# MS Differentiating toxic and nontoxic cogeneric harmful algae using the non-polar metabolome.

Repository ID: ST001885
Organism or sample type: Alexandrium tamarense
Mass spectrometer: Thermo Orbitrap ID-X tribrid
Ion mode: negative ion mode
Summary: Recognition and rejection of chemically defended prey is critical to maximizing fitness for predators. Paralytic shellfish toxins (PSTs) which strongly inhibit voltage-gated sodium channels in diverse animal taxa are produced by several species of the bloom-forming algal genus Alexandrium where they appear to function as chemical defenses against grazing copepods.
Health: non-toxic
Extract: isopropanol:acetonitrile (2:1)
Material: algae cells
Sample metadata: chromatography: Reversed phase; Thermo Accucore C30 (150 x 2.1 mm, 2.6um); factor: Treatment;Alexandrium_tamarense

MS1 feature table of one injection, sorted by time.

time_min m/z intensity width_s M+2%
2.40 869.574 2.9e5 4 -
2.40 585.364 2.9e5 2 -
2.40 481.300 2.8e5 3 -
2.40 921.525 2.5e5 5 -
2.40 832.461 2.2e5 4 -
2.40 875.483 2.2e5 5 -
2.40 451.380 2.1e5 3 -
2.40 968.611 2.1e5 4 -
2.40 975.547 2.0e5 2 -
2.40 271.228 1.9e5 3 -
2.40 783.426 1.9e5 3 -
2.40 708.423 1.8e5 4 -
2.40 413.247 1.7e5 3 -
2.40 782.434 1.7e5 8 -
2.40 716.478 1.7e5 4 -
2.40 285.244 1.6e5 6 -
2.40 453.395 1.5e5 5 -
2.40 1010.583 1.5e5 4 -
2.40 909.480 1.5e5 3 -
2.40 553.389 1.4e5 3 -
2.40 597.413 1.4e5 2 -
2.40 702.462 1.3e5 3 -
2.40 813.493 1.3e5 6 -
2.40 759.451 1.2e5 3 -
2.40 868.503 1.1e5 6 -
2.40 397.369 1.0e5 5 -
2.40 685.466 1.0e5 3 -
2.40 717.397 9.1e4 6 -
2.40 369.301 9.0e4 3 -
2.40 933.564 8.8e4 4 -
2.40 449.328 7.9e4 3 -
2.40 803.426 7.8e4 4 -
2.41 787.427 3.5e5 4 35
2.41 685.435 2.8e5 5 -
2.41 786.428 2.7e5 3 -
2.41 833.506 2.1e5 5 -
2.41 325.184 2.1e5 4 -
2.41 299.259 1.7e5 5 -
2.41 735.520 1.7e5 4 -
2.41 714.443 1.5e5 4 -
